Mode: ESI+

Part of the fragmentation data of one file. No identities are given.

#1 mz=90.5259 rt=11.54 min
56.965 (19), 70.013 (28), 77.013 (4), 79.018 (100), 88.023 (20)

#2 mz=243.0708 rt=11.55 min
98.956 (2), 98.975 (6), 116.966 (59), 140.966 (18), 156.998 (9), 158.977 (100), 159.013 (23), 176.981 (3), 183.013 (3), 197.029 (4), 199.044 (10), 201.024 (26), 218.973 (3), 219.967 (2), 225.060 (2), 241.092 (9), 243.070 (16)

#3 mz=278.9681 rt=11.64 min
83.005 (4), 98.976 (32), 102.969 (11), 104.992 (45), 116.986 (14), 120.979 (5), 149.023 (8), 158.997 (21), 170.997 (5), 176.936 (7), 177.007 (9), 189.008 (8), 194.944 (7), 201.046 (8), 218.982 (5), 219.018 (7), 219.057 (13), 234.961 (8), 237.958 (4), 248.862 (4), 260.958 (37), 278.969 (100)

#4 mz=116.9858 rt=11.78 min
56.965 (22), 98.975 (100), 115.007 (3), 116.986 (48)

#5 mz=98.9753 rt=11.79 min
56.965 (23), 87.526 (1), 98.975 (100)

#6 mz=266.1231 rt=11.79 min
116.966 (4), 140.966 (8), 142.982 (16), 156.997 (40), 158.977 (45), 181.034 (3), 183.013 (6), 185.029 (12), 187.045 (3), 197.029 (25), 199.045 (63), 201.024 (14), 201.060 (3), 225.060 (2), 225.096 (2), 241.092 (100), 243.107 (70), 247.929 (4), 266.123 (20)

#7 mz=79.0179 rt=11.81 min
56.965 (49), 58.505 (26), 59.002 (2), 59.712 (1), 61.007 (10), 67.510 (27), 68.008 (6), 70.013 (65), 70.514 (1), 76.515 (4), 77.013 (2), 77.039 (1), 79.018 (100)

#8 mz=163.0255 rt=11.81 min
60.958 (3), 102.968 (100), 120.979 (75), 121.966 (4), 138.989 (40), 145.008 (6), 157.000 (4)

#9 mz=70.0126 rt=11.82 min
56.965 (100), 58.505 (40), 67.510 (92), 70.013 (18)

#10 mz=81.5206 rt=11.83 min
56.965 (51), 70.013 (24), 79.018 (100)

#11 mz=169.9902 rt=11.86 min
55.935 (5), 56.965 (5), 70.958 (6), 88.968 (9), 92.050 (3), 93.057 (3), 96.961 (7), 98.976 (7), 100.968 (8), 110.953 (4), 111.985 (12), 113.964 (3), 114.972 (59), 116.986 (4), 123.959 (2), 128.951 (91), 129.995 (2), 145.967 (3), 146.962 (58), 146.974 (100), 151.980 (3), 164.985 (22), 169.990 (57)

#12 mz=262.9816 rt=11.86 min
104.992 (100), 180.979 (3), 262.982 (5)

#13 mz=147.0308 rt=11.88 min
56.965 (4), 64.927 (2), 64.989 (2), 77.021 (2), 81.954 (2), 88.968 (4), 100.968 (4), 104.908 (13), 105.070 (3), 106.005 (6), 122.019 (4), 123.964 (38), 124.015 (100), 130.086 (2), 142.026 (9), 147.031 (23)

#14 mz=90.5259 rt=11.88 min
56.965 (19), 70.013 (27), 72.937 (4), 77.013 (3), 79.018 (100), 88.023 (20)

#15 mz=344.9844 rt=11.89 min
51.921 (2), 52.992 (2), 64.977 (3), 76.946 (2), 95.128 (3), 98.975 (3), 104.992 (100), 132.925 (2), 180.979 (5), 194.945 (3), 216.950 (5), 234.960 (10), 262.982 (84), 274.975 (3), 304.787 (2), 312.919 (3), 321.925 (3), 330.997 (2), 344.980 (5)

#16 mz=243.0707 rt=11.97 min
98.975 (5), 116.966 (37), 140.966 (17), 156.998 (6), 158.977 (100), 176.981 (2), 183.013 (3), 197.029 (3), 199.044 (4), 201.024 (23), 218.973 (2), 241.092 (3), 243.070 (18)
